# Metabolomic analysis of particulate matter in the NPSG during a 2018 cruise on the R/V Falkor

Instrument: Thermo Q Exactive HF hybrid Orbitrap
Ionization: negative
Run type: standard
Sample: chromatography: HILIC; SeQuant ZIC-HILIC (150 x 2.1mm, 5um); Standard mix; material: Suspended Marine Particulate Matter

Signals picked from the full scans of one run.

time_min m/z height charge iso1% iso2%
1.40 92.024 5.8e5 - - -
1.40 65.013 5.7e5 - - -
1.40 105.045 5.5e5 - - -
1.40 150.066 5.4e5 - - -
1.40 133.051 5.2e5 - - -
1.40 157.051 5.1e5 - - -
1.40 171.067 5.0e5 - - -
1.40 159.067 4.7e5 - - -
1.40 82.029 4.6e5 - - -
1.40 186.078 3.5e5 - - -
1.40 107.024 3.2e5 - - -
1.40 147.066 3.1e5 - - -
1.40 162.066 2.9e5 - - -
1.40 146.071 2.7e5 - - -
1.40 175.062 2.5e5 - - -
1.40 187.061 2.3e5 - - -
1.40 198.078 2.3e5 - - -
1.40 96.055 2.0e5 - - -
1.40 144.056 1.8e5 - - -
1.40 164.082 1.3e5 - - -
1.40 191.092 1.2e5 - - -
1.40 136.076 1.2e5 - - -
1.40 146.024 8.5e4 - - -
1.42 128.034 1.2e5 - - -
1.43 292.906 9.5e4 - - -
1.47 60.870 5.6e5 - - -
1.47 227.362 1.9e5 - - -
1.47 185.154 1.6e5 - - -
1.47 113.060 1.0e5 - - -
1.48 271.071 1.7e5 - - -
1.51 257.043 2.8e5 - - -
1.51 169.097 8.8e4 - - -
1.53 264.064 3.6e5 - - -
1.53 247.101 2.3e5 - - -
1.54 265.062 2.0e5 - - -
1.56 447.135 1.6e5 - - -
1.56 391.197 1.2e5 - - -
1.56 238.948 1.1e5 - - -
1.56 213.073 1.1e5 - - -
1.57 144.964 4.9e5 - - -
1.57 343.273 1.7e5 - - -
1.59 131.035 5.5e5 - - -
1.59 130.040 5.3e5 - - -
1.59 148.051 4.3e5 - - -
1.59 171.067 4.2e5 - - -
1.59 123.055 4.0e5 - - -
1.59 136.051 3.6e5 - - -
1.59 134.035 3.4e5 - - -
1.59 159.066 3.4e5 - - -
1.59 147.067 3.0e5 - - -
1.59 61.027 2.7e5 - - -
1.59 144.056 2.1e5 - - -
1.59 95.024 1.6e5 - - -
1.59 191.093 1.2e5 - - -
1.60 60.974 1.6e5 - - -
1.62 60.967 5.8e5 - - -
1.62 199.170 5.7e5 1 24 -
1.62 359.268 5.4e5 - - -
1.62 208.059 2.5e5 - - -
1.62 317.161 2.2e5 - - -
1.62 61.009 1.5e5 - - -
1.62 60.979 1.3e5 - - -
1.62 273.098 1.1e5 - - -
1.62 307.140 8.7e4 - - -
1.63 60.957 2.1e5 - - -
1.63 271.119 1.8e5 - - -
1.63 239.140 1.4e5 - - -
1.63 125.034 1.2e5 - - -
1.63 312.902 1.2e5 - - -
1.63 96.959 1.1e5 - - -
1.63 215.165 1.0e5 - - -
1.65 293.176 2.2e5 - - -
1.65 172.976 1.3e5 - - -
1.65 323.223 1.3e5 - - -
1.65 342.267 8.7e4 - - -
1.65 301.166 7.8e4 - - -
1.67 171.138 3.3e5 - - -
1.67 195.051 2.8e5 - - -
1.67 303.145 1.2e5 - - -
1.67 102.055 8.1e4 - - -
1.68 263.114 8.6e4 - - -
1.68 115.039 8.4e4 - - -
1.70 503.156 3.7e5 1 37 -
1.70 60.957 3.2e5 - - -
1.70 186.154 2.1e5 - - -
1.70 354.234 1.6e5 - - -
1.71 210.023 3.0e5 - - -
1.71 188.071 2.3e5 - - -
1.71 165.040 1.9e5 - - -
1.71 355.240 1.9e5 - - -
1.71 248.080 1.4e5 - - -
1.71 377.233 1.3e5 - - -
1.73 187.061 1.3e5 - - -
1.73 96.008 8.8e4 - - -
1.74 261.134 5.2e5 - - -
1.74 172.138 4.5e5 - - -
1.74 357.255 3.4e5 - - -
1.74 317.124 1.2e5 - - -
1.76 358.262 5.1e5 - - -
1.76 100.984 4.3e5 - - -
1.76 91.018 4.1e5 - - -
1.76 362.288 1.9e5 - - -
1.76 235.119 1.8e5 - - -
1.76 375.263 1.6e5 - - -
1.76 153.018 1.2e5 - - -
1.76 168.004 8.5e4 - - -
1.77 118.040 5.6e5 - - -
1.77 157.051 4.8e5 - - -
1.77 107.043 3.9e5 - - -
1.77 92.024 3.7e5 - - -
1.77 123.055 3.3e5 - - -
1.77 199.043 2.6e5 - - -
1.77 317.093 2.2e5 - - -
1.77 93.008 2.2e5 - - -
1.77 172.062 2.0e5 - - -
1.77 185.154 1.5e5 - - -
1.77 121.039 1.0e5 - - -
1.80 61.027 2.8e5 - - -
1.80 227.357 1.9e5 - - -
1.80 61.004 1.6e5 - - -
1.80 157.015 9.0e4 - - -
1.82 373.250 2.8e5 - - -
1.82 99.019 2.3e5 - - -
1.82 287.083 1.6e5 - - -
1.83 333.156 2.1e5 - - -
1.83 155.070 1.5e5 - - -
1.83 215.165 8.7e4 - - -
1.85 231.087 5.4e5 1 14 -
1.85 356.247 1.7e5 - - -
1.87 60.869 4.4e5 - - -
1.87 325.083 1.7e5 - - -
1.87 172.976 1.1e5 - - -
1.88 374.256 2.3e5 - - -
1.88 391.198 1.5e5 - - -
1.88 219.123 1.2e5 - - -
1.90 101.023 4.1e5 - - -
1.90 217.108 2.8e5 - - -
1.91 361.284 5.0e5 - - -
1.91 103.039 3.1e5 - - -
1.91 360.277 2.6e5 - - -
1.91 229.144 1.3e5 - - -
1.91 378.283 1.2e5 - - -
1.91 183.102 1.1e5 - - -
1.91 169.086 8.3e4 - - -
1.93 61.017 4.3e5 - - -
1.93 199.043 1.5e5 - - -
1.93 61.009 1.4e5 - - -
1.93 108.055 1.3e5 - - -
1.93 146.035 8.7e4 - - -
1.94 121.028 5.4e5 - - -
1.94 188.071 1.1e5 - - -
1.94 133.984 8.5e4 - - -
1.96 242.176 2.0e5 - - -
1.96 535.125 1.7e5 - - -
1.96 154.946 1.3e5 - - -
1.96 301.129 1.0e5 - - -
1.96 199.097 9.7e4 - - -
1.96 173.117 8.8e4 - - -
1.96 97.040 8.5e4 - - -
1.97 174.055 1.6e5 - - -
1.97 214.081 9.6e4 - - -
1.97 299.150 8.0e4 - - -
1.99 267.059 4.4e5 2 46 -
1.99 129.091 4.3e5 - - -
1.99 233.103 3.8e5 - - -
1.99 377.279 3.4e5 - - -
1.99 137.939 9.9e4 - - -
1.99 240.043 9.0e4 - - -
1.99 165.040 7.6e4 - - -
2.00 201.113 3.5e5 - - -
2.00 185.027 1.8e5 - - -
2.00 227.129 1.3e5 - - -
2.00 257.103 1.3e5 - - -
2.00 128.034 8.3e4 - - -
2.02 215.092 4.9e5 - - -
2.02 315.145 1.1e5 - - -
2.04 217.071 3.5e5 - - -
2.04 213.113 2.8e5 - - -
2.04 243.171 1.7e5 - - -
2.04 61.005 1.3e5 - - -
2.05 227.355 1.8e5 - - -
2.05 60.974 1.8e5 - - -
2.05 312.902 8.5e4 - - -
2.07 200.963 3.9e5 - - -
2.07 112.984 2.0e5 - - -
2.07 383.096 1.6e5 - - -
2.08 60.870 4.9e5 - - -
2.08 376.272 2.3e5 - - -
2.08 549.162 2.0e5 - - -
2.08 202.960 1.1e5 - - -
2.10 61.002 3.5e5 - - -
2.10 275.114 2.1e5 - - -
2.11 111.055 2.3e5 - - -
2.11 375.203 1.2e5 - - -
2.11 391.198 1.2e5 - - -
2.11 105.935 1.0e5 - - -
2.13 140.968 4.1e5 - - -
2.13 136.051 3.4e5 - - -
2.13 163.062 3.2e5 - - -
2.13 239.140 1.6e5 - - -
